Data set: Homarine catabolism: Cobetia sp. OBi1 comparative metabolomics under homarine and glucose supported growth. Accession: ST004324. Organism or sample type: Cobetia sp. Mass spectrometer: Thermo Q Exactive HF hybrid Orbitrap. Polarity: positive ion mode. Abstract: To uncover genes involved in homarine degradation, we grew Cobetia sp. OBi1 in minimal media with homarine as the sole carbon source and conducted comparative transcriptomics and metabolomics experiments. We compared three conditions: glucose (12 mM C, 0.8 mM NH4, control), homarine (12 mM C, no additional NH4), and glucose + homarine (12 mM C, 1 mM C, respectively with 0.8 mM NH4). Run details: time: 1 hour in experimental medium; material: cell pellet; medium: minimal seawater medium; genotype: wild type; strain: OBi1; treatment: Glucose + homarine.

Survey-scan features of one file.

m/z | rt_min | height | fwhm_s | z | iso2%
80.132 | 8.42 | 1.4e5 | 28 | 1 | -
174.039 | 8.44 | 1.9e5 | 15 | 1 | 6
155.054 | 8.46 | 1.0e7 | 17 | 1 | -
152.057 | 8.46 | 3.9e6 | 17 | 1 | 5
122.081 | 8.46 | 1.3e6 | 16 | 1 | -
177.036 | 8.46 | 5.0e5 | 14 | 1 | -
157.042 | 8.46 | 4.9e5 | 17 | 1 | -
200.112 | 8.46 | 3.4e5 | 15 | 1 | -
149.023 | 8.46 | 1.3e5 | 191 | - | -
197.115 | 8.46 | 1.2e5 | 16 | 1 | -
156.052 | 8.46 | 1.1e5 | 16 | - | -
126.137 | 8.47 | 5.9e5 | 27 | 1 | -
144.077 | 8.47 | 1.4e5 | 106 | - | -
156.038 | 8.47 | 1.1e5 | 18 | - | -
166.072 | 8.57 | 1.1e6 | 16 | 1 | -
276.196 | 8.57 | 1.4e5 | 166 | - | -
250.988 | 8.59 | 1.1e6 | 57 | 1 | -
268.014 | 8.59 | 1.5e5 | 58 | - | -
194.085 | 8.59 | 1.5e5 | 154 | - | -
265.004 | 8.59 | 1.4e5 | 181 | - | -
292.014 | 8.59 | 1.1e5 | 58 | - | -
130.086 | 8.69 | 2.5e6 | 15 | 1 | -
84.081 | 8.69 | 3.3e5 | 15 | 1 | -
118.065 | 8.70 | 3.8e5 | 63 | - | -
215.093 | 8.70 | 1.5e5 | 113 | - | -
112.062 | 8.70 | 1.3e5 | 11 | - | -
127.050 | 8.89 | 1.8e6 | 16 | 1 | -
81.045 | 8.89 | 1.6e5 | 21 | 1 | -
122.071 | 8.89 | 1.2e5 | 16 | 1 | -
116.071 | 9.02 | 4.6e6 | 15 | 1 | -
106.087 | 9.02 | 2.0e5 | 28 | - | -
70.066 | 9.05 | 5.1e5 | 21 | - | -
77.110 | 9.05 | 1.5e5 | 14 | - | -
121.102 | 9.05 | 1.4e5 | 9 | - | -
123.115 | 9.08 | 2.6e6 | 14 | 1 | 1
122.108 | 9.08 | 6.0e5 | 14 | - | -
212.095 | 9.10 | 2.9e6 | 67 | 1 | -
643.324 | 9.13 | 3.8e5 | 20 | 1 | 9
284.099 | 9.15 | 3.1e6 | 14 | 1 | 1
152.057 | 9.15 | 3.0e6 | 15 | 1 | -
